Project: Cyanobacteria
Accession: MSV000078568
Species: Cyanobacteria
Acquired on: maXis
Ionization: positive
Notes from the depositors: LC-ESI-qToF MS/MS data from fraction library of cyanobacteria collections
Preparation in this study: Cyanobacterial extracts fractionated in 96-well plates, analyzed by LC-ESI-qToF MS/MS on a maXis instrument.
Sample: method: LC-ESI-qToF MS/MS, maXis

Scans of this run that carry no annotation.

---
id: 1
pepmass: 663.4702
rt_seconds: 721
moz: [495.265,439.201,496.269,607.391,226.952,551.333,497.271,430.914,383.138,362.927,440.207,307.110,526.289,327.079,552.321,447.899,214.072,325.074,608.401,596.275,550.984,456.843,251.044,311.294,384.145,499.319,392.935,628.910,158.964,432.944,549.341,596.410,610.402,185.112,549.229,256.876]
I: [1.000,0.525,0.408,0.233,0.173,0.164,0.145,0.131,0.106,0.104,0.096,0.089,0.075,0.072,0.067,0.059,0.057,0.055,0.055,0.054,0.052,0.051,0.050,0.050,0.050,0.050,0.046,0.046,0.045,0.045,0.045,0.045,0.044,0.042,0.042,0.041]

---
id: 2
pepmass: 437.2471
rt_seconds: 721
moz: [434.286,130.989,242.283,320.874,107.966,402.756,435.145,435.213,156.135,202.901,357.138,221.973,324.974,434.257]
I: [1.000,0.702,0.595,0.583,0.524,0.524,0.512,0.500,0.488,0.488,0.464,0.452,0.452,0.417]

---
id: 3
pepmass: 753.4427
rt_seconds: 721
moz: [685.435,686.435,226.950,687.442,94.064,419.250,424.268,685.524,430.918,158.986,712.395,418.767,90.095,751.499,197.976,589.781,95.066,424.747,684.439,265.171,709.385,271.083,711.381,158.962,710.382,419.751,426.262,664.490,693.369,717.020,178.993,401.931,384.199,750.552,265.960,209.073]
I: [1.000,0.419,0.244,0.230,0.173,0.130,0.123,0.111,0.088,0.087,0.087,0.086,0.082,0.082,0.079,0.074,0.068,0.068,0.068,0.067,0.067,0.066,0.066,0.063,0.063,0.062,0.062,0.062,0.062,0.062,0.060,0.060,0.059,0.059,0.058,0.056]

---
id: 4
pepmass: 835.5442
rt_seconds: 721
moz: [173.079,226.952,566.892,430.913,702.857,174.080,634.878,685.444,770.851,771.486,498.903,158.960,171.156,431.916,171.061,176.145,703.884,362.928,200.958,117.019,507.311,132.987,325.035,537.917,772.484,255.933]
I: [1.000,0.602,0.217,0.156,0.145,0.110,0.102,0.097,0.086,0.085,0.076,0.074,0.063,0.060,0.059,0.057,0.053,0.050,0.045,0.044,0.044,0.043,0.041,0.041,0.041,0.041]

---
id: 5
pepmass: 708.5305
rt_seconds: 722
moz: [663.453,495.267,551.329,664.456,496.269,607.391,439.204,552.333,665.461,608.393,440.208,497.274,383.141]
I: [1.000,0.952,0.663,0.434,0.332,0.248,0.232,0.177,0.089,0.088,0.070,0.060,0.043]

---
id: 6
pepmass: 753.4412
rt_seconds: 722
moz: [685.435,686.440,94.065,687.442,419.755,419.252,711.377,683.445,709.384,227.961,702.870,265.962,712.378,687.602,247.209,726.462]
I: [1.000,0.482,0.174,0.116,0.082,0.076,0.074,0.058,0.057,0.055,0.053,0.049,0.048,0.045,0.044,0.041]

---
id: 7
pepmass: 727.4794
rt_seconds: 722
moz: [685.436,686.439,687.441]
I: [1.000,0.464,0.100]

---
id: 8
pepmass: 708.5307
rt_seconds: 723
moz: [495.267,663.454,551.328,664.456,496.269,607.391,439.203,552.330,665.458,497.271,440.208,608.395,383.139]
I: [1.000,0.841,0.493,0.371,0.345,0.215,0.207,0.170,0.084,0.081,0.072,0.064,0.050]

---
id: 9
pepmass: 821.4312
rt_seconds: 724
moz: [685.436,686.436,226.950,687.442,163.123,162.125,362.928,265.963,164.147,161.111,243.951,430.913,158.963,336.921,685.888,554.887,157.081,158.099,492.277,163.092,198.952,447.929,566.901,604.962,785.570,751.472,282.325,739.068,158.151,294.938,401.922,818.530,310.835,320.875,471.848,491.303]
I: [1.000,0.437,0.228,0.150,0.144,0.112,0.092,0.086,0.081,0.073,0.068,0.065,0.062,0.059,0.059,0.056,0.055,0.055,0.055,0.054,0.054,0.054,0.054,0.054,0.054,0.049,0.048,0.048,0.047,0.047,0.047,0.047,0.046,0.046,0.046,0.046]

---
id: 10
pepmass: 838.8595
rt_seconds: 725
moz: [173.078,226.952,362.923,430.913,158.965,566.892,702.865,176.143,634.872,174.083,498.899,499.906,685.437,836.596,771.467,836.176,686.440,259.079,428.850,575.047,123.103,178.156,704.880,91.013,175.074,537.900,228.956,140.121,173.011,177.134,265.961,339.043,180.148,544.390,102.040,331.993]
I: [1.000,0.639,0.232,0.221,0.186,0.183,0.155,0.102,0.092,0.079,0.072,0.070,0.066,0.066,0.063,0.062,0.060,0.059,0.057,0.057,0.056,0.056,0.055,0.054,0.054,0.054,0.050,0.048,0.048,0.047,0.047,0.047,0.046,0.046,0.045,0.045]

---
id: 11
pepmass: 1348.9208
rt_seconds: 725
moz: [685.435,686.435,1348.903,227.952,362.931,687.464,703.442,430.911,226.951,363.932,687.445,1346.687,1242.904,809.325,771.903,470.354,703.370,297.089,281.940,683.409,158.966,662.819,1188.108,1295.243,688.462,1020.322,1263.723,437.952,537.918,664.877,498.916,669.975,702.858,751.925,495.179,572.911]
I: [1.000,0.646,0.188,0.144,0.144,0.129,0.125,0.110,0.109,0.099,0.096,0.088,0.083,0.081,0.080,0.077,0.073,0.072,0.070,0.070,0.065,0.065,0.065,0.064,0.062,0.062,0.061,0.059,0.059,0.059,0.057,0.057,0.057,0.057,0.056,0.056]

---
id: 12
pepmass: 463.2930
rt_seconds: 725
moz: [463.293,226.953,393.206,90.977,185.213,242.281,394.213,270.985,443.283,158.965,227.949,310.971,395.207,460.265,279.070,289.184,442.194,461.787,228.229,242.240,460.812,306.123,415.240,461.363,461.286,461.156]
I: [1.000,0.600,0.422,0.231,0.227,0.209,0.209,0.204,0.204,0.200,0.196,0.196,0.196,0.196,0.191,0.191,0.191,0.191,0.182,0.182,0.173,0.169,0.160,0.156,0.147,0.116]

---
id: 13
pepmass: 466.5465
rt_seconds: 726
moz: [265.962,463.779,464.293,463.309,226.954,158.963,242.280,229.242,463.506,330.829,432.770,430.905,377.117,464.824,164.082,410.328,243.115,427.280,135.107,464.669,226.213,464.206,242.240,281.099,464.789,271.152,362.922,464.508,129.985]
I: [1.000,0.697,0.489,0.466,0.455,0.416,0.354,0.337,0.337,0.309,0.304,0.275,0.258,0.258,0.253,0.253,0.247,0.247,0.242,0.236,0.225,0.225,0.214,0.202,0.202,0.197,0.185,0.180,0.174]

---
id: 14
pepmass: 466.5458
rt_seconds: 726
moz: [226.948,129.989,463.281,94.904,464.483,463.783,242.248,265.964,158.965,464.283,431.257,276.162,464.730,53.991,149.023,228.957,422.486,175.952,272.300,464.782,210.007,242.289,270.327,362.931,228.235,243.941,427.360,197.973,427.294]
I: [1.000,0.845,0.720,0.713,0.640,0.632,0.588,0.581,0.544,0.434,0.412,0.397,0.360,0.338,0.338,0.338,0.338,0.331,0.323,0.316,0.301,0.301,0.294,0.294,0.287,0.287,0.287,0.279,0.279]

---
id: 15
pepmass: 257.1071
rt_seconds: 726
moz: [189.092,146.063,239.147,240.197]
I: [1.000,0.980,0.714,0.714]

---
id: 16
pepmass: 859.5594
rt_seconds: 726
moz: [201.074,226.954,201.111,265.959,857.201,294.935,634.869,199.122,685.438,193.172,856.593,349.212,448.300,556.860,563.542,673.912,587.928,129.986,430.947,451.280,687.458,789.821,199.098,362.931,159.136,515.901,200.090,490.810,508.940,202.100,442.286,540.876,190.120,323.859,526.336,456.848]
I: [1.000,0.580,0.347,0.338,0.333,0.329,0.324,0.283,0.260,0.256,0.256,0.242,0.233,0.233,0.233,0.228,0.215,0.205,0.205,0.205,0.205,0.205,0.201,0.201,0.196,0.196,0.192,0.192,0.192,0.187,0.187,0.187,0.183,0.183,0.183,0.178]

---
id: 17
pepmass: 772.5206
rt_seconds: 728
moz: [226.952,108.081,362.925,498.896,566.887,770.531,430.920,702.862,158.964,265.962,634.874,469.915,441.260,109.082,294.939,769.559,198.963,770.846,108.111,494.570,742.969,217.114,622.887,769.610,738.977,363.917,459.894,500.906,769.009,113.073,636.868,676.917,324.956,551.334,352.901,227.960]
I: [1.000,0.544,0.266,0.222,0.218,0.180,0.178,0.166,0.163,0.163,0.160,0.135,0.104,0.090,0.085,0.080,0.063,0.063,0.061,0.061,0.061,0.054,0.054,0.054,0.053,0.050,0.050,0.050,0.050,0.048,0.048,0.048,0.047,0.047,0.046,0.045]

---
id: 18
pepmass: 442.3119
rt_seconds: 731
moz: [439.502,369.346,217.101,372.989,265.966,440.755,197.970,111.056,236.978,399.255,400.247,425.452,440.475,419.276,227.120,439.232,275.103,440.157,440.250]
I: [1.000,0.682,0.670,0.613,0.602,0.591,0.568,0.556,0.545,0.500,0.477,0.477,0.477,0.466,0.454,0.432,0.409,0.409,0.386]

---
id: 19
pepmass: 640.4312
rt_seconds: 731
moz: [637.387,311.310,226.953,569.316,234.964,156.078,287.156,605.911,485.299,311.157,606.425,339.959,149.104,607.391,230.141,297.304,388.839,505.958,362.925,200.949,517.161,45.978,136.112,184.211,265.955,470.948,519.172,545.773,554.310,638.921,175.121,301.975,437.152,492.541,630.877,158.964]
I: [1.000,0.812,0.683,0.614,0.594,0.564,0.554,0.554,0.525,0.505,0.485,0.475,0.465,0.465,0.455,0.446,0.446,0.436,0.416,0.406,0.406,0.396,0.396,0.396,0.396,0.396,0.396,0.396,0.396,0.396,0.386,0.386,0.386,0.386,0.386,0.376]

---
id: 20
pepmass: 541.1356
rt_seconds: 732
moz: [539.263,505.100,538.584,336.924,539.319,226.951,539.554,269.316,122.093,282.288,108.082,327.201,507.295,447.229,282.321,510.103,283.057,406.310,458.948,173.084,254.277,494.513,135.002,197.970,265.963,441.202,481.266,502.466,507.831,538.544,538.258,123.094,270.948,281.050,300.056,478.545]
I: [1.000,0.669,0.656,0.637,0.532,0.429,0.429,0.377,0.338,0.331,0.325,0.325,0.325,0.318,0.305,0.305,0.299,0.299,0.299,0.292,0.292,0.292,0.286,0.286,0.286,0.286,0.286,0.279,0.279,0.273,0.266,0.260,0.260,0.260,0.260,0.260]

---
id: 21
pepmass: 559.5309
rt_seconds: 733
moz: [226.949,184.893,557.091,557.109,546.318,442.411,287.092,216.920,358.252,533.247,557.325,557.811,557.391,557.552,504.401,515.881,200.952,324.346,313.006,363.135,440.525,538.535,294.938,326.881,425.871,521.338,159.976,305.242,371.166,471.212]
I: [1.000,0.647,0.527,0.519,0.406,0.399,0.391,0.376,0.361,0.346,0.339,0.339,0.331,0.331,0.323,0.323,0.316,0.316,0.308,0.308,0.301,0.301,0.293,0.293,0.293,0.293,0.278,0.278,0.271,0.271]

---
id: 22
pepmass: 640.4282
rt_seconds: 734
moz: [226.951,569.319,371.167,200.956,637.372,247.003,570.320,638.682,512.323,638.629,158.962,266.148,291.239,352.300,447.896,607.359,364.936,553.398,122.095,305.953,538.551,156.076,430.918,432.912,517.281,366.935,504.846,553.300,478.260,267.976,274.139,198.958,232.980,285.265,401.938,603.676]
I: [1.000,0.852,0.796,0.704,0.693,0.636,0.636,0.636,0.614,0.614,0.591,0.568,0.568,0.568,0.557,0.557,0.534,0.534,0.523,0.523,0.523,0.511,0.511,0.500,0.500,0.489,0.489,0.489,0.477,0.466,0.466,0.455,0.455,0.455,0.455,0.455]

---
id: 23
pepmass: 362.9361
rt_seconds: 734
moz: [226.952,158.964,361.142,179.105,227.964,264.113,274.152,143.053,361.275,346.674,129.990,158.019,305.149,90.981,189.051,294.941,321.204,120.988,137.094,229.198,361.193]
I: [1.000,0.732,0.127,0.096,0.093,0.088,0.087,0.080,0.078,0.075,0.074,0.072,0.072,0.070,0.067,0.064,0.062,0.060,0.059,0.059,0.057]

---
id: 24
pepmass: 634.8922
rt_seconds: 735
moz: [226.951,430.915,362.927,158.964,498.905,569.315,294.940,631.386,597.847,190.996,129.988,184.885,363.933,633.263,631.601,265.966,600.400,632.542,160.969,198.052,221.144,199.089,295.943,364.924,565.437,171.061,431.907,632.399,200.950,298.026,563.368,571.365,143.921,229.081,283.265,465.202]
I: [1.000,0.900,0.810,0.529,0.385,0.242,0.183,0.122,0.109,0.105,0.100,0.094,0.092,0.091,0.089,0.087,0.087,0.087,0.085,0.083,0.083,0.079,0.079,0.079,0.079,0.078,0.076,0.076,0.074,0.074,0.074,0.074,0.070,0.070,0.070,0.070]

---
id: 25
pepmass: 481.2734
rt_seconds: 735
moz: [441.300,256.265,217.176,454.215,463.272,478.281,261.124,442.300,479.245,158.971,479.211,479.553,259.076,343.219,478.791,217.108,227.061,258.074,282.311,284.301,479.287,420.252,254.284,315.158,260.124,478.528,149.024,226.947,275.161,276.934,284.013,351.139,442.337,156.138,169.194,432.046]
I: [1.000,0.585,0.361,0.347,0.347,0.340,0.320,0.320,0.320,0.306,0.306,0.306,0.299,0.299,0.299,0.293,0.293,0.293,0.293,0.293,0.286,0.279,0.272,0.265,0.259,0.259,0.252,0.252,0.252,0.252,0.252,0.252,0.252,0.245,0.245,0.245]

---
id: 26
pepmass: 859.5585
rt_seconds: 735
moz: [226.951,158.964,336.919,430.923,362.926,513.336,722.906,385.004,295.944,856.399,265.969,129.989,199.061,178.975,317.959,442.295,451.838,303.153,318.289,441.305,537.914,793.601,363.940,770.844,243.972,197.974,201.065,325.060,501.484,518.218,147.080,515.914,856.824,472.303,626.851,466.532]
I: [1.000,0.458,0.227,0.219,0.215,0.215,0.207,0.203,0.199,0.195,0.191,0.187,0.187,0.183,0.183,0.183,0.183,0.179,0.179,0.179,0.179,0.179,0.175,0.175,0.171,0.167,0.167,0.167,0.167,0.167,0.163,0.163,0.163,0.159,0.159,0.155]

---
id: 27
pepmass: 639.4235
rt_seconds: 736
moz: [569.319,226.953,158.966,557.260,522.585,635.580,637.398,362.926,129.988,434.934,378.696,171.066,555.197,605.687,431.918,485.787,243.947,338.148,433.226,265.957,145.009,362.203,281.933,215.090,364.937,432.950,460.223,528.868,612.381,301.900,499.909,270.003,570.308,163.049,291.133,295.937]
I: [1.000,0.862,0.802,0.629,0.586,0.560,0.526,0.500,0.457,0.431,0.422,0.414,0.414,0.414,0.388,0.388,0.379,0.379,0.379,0.371,0.362,0.362,0.354,0.345,0.345,0.345,0.345,0.345,0.345,0.336,0.336,0.328,0.319,0.310,0.310,0.310]

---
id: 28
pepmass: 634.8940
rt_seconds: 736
moz: [226.953,430.912,362.925,158.963,569.311,498.895,189.974,565.282,282.311,309.289,632.539,106.088,180.958,227.954,505.033,158.918,311.303,499.917,632.576,162.998,200.110,353.226,500.913,566.972,591.314,529.014,594.621,599.873,265.965,364.929,467.544,631.463,633.215,252.870,522.607,566.882]
I: [1.000,0.841,0.720,0.378,0.254,0.213,0.098,0.096,0.093,0.089,0.089,0.087,0.085,0.085,0.085,0.083,0.083,0.083,0.083,0.080,0.080,0.078,0.078,0.078,0.078,0.076,0.076,0.076,0.074,0.074,0.072,0.072,0.072,0.070,0.070,0.070]

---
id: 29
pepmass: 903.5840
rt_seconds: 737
moz: [226.952,362.924,702.862,430.915,634.879,265.962,311.290,566.884,838.833,771.850,227.961,469.926,382.252,499.912,548.279,283.262,294.942,468.400,241.201,702.932,770.855,465.210,441.298,462.865,245.101,295.191,627.280,804.565,158.969,300.981,519.227,345.031,703.898,767.955,466.387,750.512]
I: [1.000,0.425,0.285,0.222,0.200,0.173,0.153,0.141,0.132,0.110,0.106,0.106,0.097,0.097,0.097,0.096,0.096,0.092,0.090,0.090,0.090,0.088,0.086,0.085,0.083,0.083,0.083,0.081,0.079,0.079,0.079,0.077,0.077,0.077,0.076,0.076]

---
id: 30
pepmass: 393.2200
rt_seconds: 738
moz: [158.963,226.948,391.194,327.213,227.949,390.265,120.986,257.070,346.163,374.999,327.019,358.735,240.136,391.116,352.307,320.124,391.265]
I: [1.000,0.865,0.622,0.459,0.441,0.441,0.405,0.396,0.396,0.396,0.387,0.387,0.351,0.342,0.333,0.324,0.306]

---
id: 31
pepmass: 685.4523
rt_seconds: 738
moz: [683.434,158.963,226.954,341.017,566.890,469.914,653.421,267.045,265.968,379.944,192.104,294.942,447.915,135.008,234.184,342.821,172.898,342.018,553.328,556.868,155.066,111.036,268.990,613.338,150.132,615.346,122.098,129.989,451.221,308.957,567.414,263.199,325.075,555.296,681.435,683.625]
I: [1.000,0.287,0.215,0.124,0.122,0.112,0.101,0.099,0.091,0.091,0.084,0.084,0.084,0.082,0.082,0.082,0.080,0.080,0.080,0.080,0.078,0.076,0.076,0.076,0.074,0.074,0.072,0.072,0.072,0.070,0.070,0.068,0.068,0.068,0.068,0.068]

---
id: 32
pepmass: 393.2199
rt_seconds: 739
moz: [226.952,158.968,391.168,391.316,391.096,226.983,256.953,377.744,373.240,236.143,150.024,390.384,391.212]
I: [1.000,0.882,0.835,0.635,0.576,0.564,0.529,0.494,0.459,0.447,0.435,0.423,0.318]

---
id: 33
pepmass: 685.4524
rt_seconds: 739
moz: [683.432,362.918,158.969,226.949,265.965,682.722,566.812,404.083,227.202,363.935,121.029,431.935,232.904,357.278,469.349,683.614,257.097,294.939,346.919,602.459,228.960,253.067,352.834,465.202,349.020,480.983,583.449,614.361]
I: [1.000,0.097,0.087,0.087,0.076,0.064,0.055,0.051,0.050,0.050,0.049,0.047,0.046,0.046,0.046,0.046,0.045,0.045,0.045,0.045,0.043,0.042,0.042,0.042,0.041,0.041,0.041,0.041]

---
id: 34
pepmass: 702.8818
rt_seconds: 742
moz: [430.912,226.951,158.965,362.927,498.903,294.943,159.966,634.890,122.096,227.953,401.934,566.883,567.885,213.970,432.913,197.980,106.951,307.221,265.962,629.330,304.885,363.939,431.927,268.967,299.002,425.358,466.529,498.991,700.401,243.938,507.128,295.937,421.832,617.365,669.460,699.378]
I: [1.000,0.884,0.618,0.481,0.345,0.146,0.142,0.136,0.134,0.129,0.129,0.129,0.107,0.104,0.104,0.090,0.082,0.075,0.074,0.074,0.072,0.072,0.072,0.070,0.070,0.069,0.069,0.069,0.069,0.065,0.065,0.064,0.064,0.064,0.064,0.064]

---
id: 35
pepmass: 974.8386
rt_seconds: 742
moz: [226.952,362.925,702.862,838.844,158.966,294.937,770.838,265.965,566.889,430.909,242.925,906.836,363.918,299.075,887.526,933.053,575.864,735.842,227.962,270.978,704.864,300.991,231.058,437.195,743.870,298.026,767.806,309.118,463.902,537.922,752.863,809.891,810.039,523.235,683.300,677.439]
I: [1.000,0.439,0.391,0.345,0.228,0.175,0.172,0.166,0.163,0.152,0.150,0.117,0.103,0.097,0.097,0.097,0.090,0.089,0.087,0.087,0.081,0.078,0.074,0.074,0.074,0.073,0.073,0.071,0.071,0.071,0.071,0.071,0.071,0.069,0.069,0.067]

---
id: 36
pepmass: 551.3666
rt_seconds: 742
moz: [481.268,482.260,254.283,548.578,464.529,465.253,351.385,95.899,480.538,271.211,300.318,292.959,461.778,464.365,548.522,430.904,447.201,339.303,469.913,504.259,129.986,137.115,242.228,242.925,271.162,281.092,352.019,431.347,142.953,281.142,402.057,479.282,503.299,507.285,548.480,549.598]
I: [1.000,0.816,0.467,0.375,0.355,0.336,0.322,0.309,0.303,0.296,0.296,0.290,0.283,0.276,0.276,0.270,0.270,0.263,0.263,0.263,0.257,0.257,0.257,0.250,0.250,0.250,0.250,0.250,0.244,0.244,0.244,0.244,0.244,0.237,0.230,0.230]

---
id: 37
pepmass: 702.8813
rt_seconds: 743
moz: [226.951,430.914,158.964,362.924,498.899,566.892,634.882,431.926,700.616,699.437,229.964,228.957,227.958,230.961,370.177,432.923,437.007,213.074,641.504,197.970,374.147,499.933,401.929,604.335,161.022,320.864,635.395,355.898,599.224,160.972,205.092,363.926,635.359,150.129,289.167,302.973]
I: [1.000,0.872,0.689,0.278,0.220,0.182,0.101,0.095,0.079,0.076,0.073,0.072,0.063,0.063,0.063,0.063,0.063,0.061,0.061,0.060,0.060,0.060,0.059,0.059,0.057,0.057,0.057,0.056,0.056,0.055,0.055,0.055,0.055,0.053,0.053,0.053]

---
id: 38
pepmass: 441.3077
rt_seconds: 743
moz: [439.240,439.277,438.508,351.168,226.944,254.871,286.308,287.143,304.975,377.094,165.090,371.160,376.171,439.348,395.223,156.071,343.037,286.951,315.172,298.132,439.498,438.240]
I: [1.000,0.903,0.830,0.659,0.646,0.634,0.561,0.561,0.561,0.549,0.537,0.537,0.537,0.537,0.525,0.488,0.476,0.439,0.439,0.427,0.415,0.390]

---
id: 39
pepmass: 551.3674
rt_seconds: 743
moz: [481.260,464.508,548.462,549.350,482.262,492.552,129.988,241.216,247.212,233.992,109.106,548.861,156.078,176.150,392.107,485.300,251.192,379.191,199.095,327.295,549.626,298.314,547.817,417.738,243.117,351.183,483.349,430.925,524.373,215.092,497.280,226.959,267.162,270.243,326.305,321.257]
I: [1.000,0.591,0.423,0.409,0.382,0.274,0.270,0.270,0.256,0.246,0.237,0.237,0.233,0.233,0.233,0.233,0.228,0.228,0.223,0.219,0.214,0.209,0.209,0.205,0.200,0.195,0.195,0.191,0.191,0.186,0.186,0.181,0.181,0.181,0.181,0.177]

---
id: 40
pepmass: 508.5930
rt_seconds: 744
moz: [437.230,441.299,306.941,403.235,438.252,268.301,271.010,475.776,442.260,470.338,320.861,289.106,453.772,256.304,439.227,265.959,343.140,183.095,371.146,129.055,158.968,505.302,506.516,381.182,466.524,259.114,451.782,506.348,152.196,256.265,297.129,427.190]
I: [1.000,0.689,0.561,0.405,0.405,0.392,0.385,0.378,0.365,0.358,0.345,0.338,0.338,0.331,0.318,0.311,0.311,0.304,0.304,0.297,0.284,0.284,0.284,0.277,0.277,0.270,0.270,0.270,0.263,0.263,0.263,0.263]
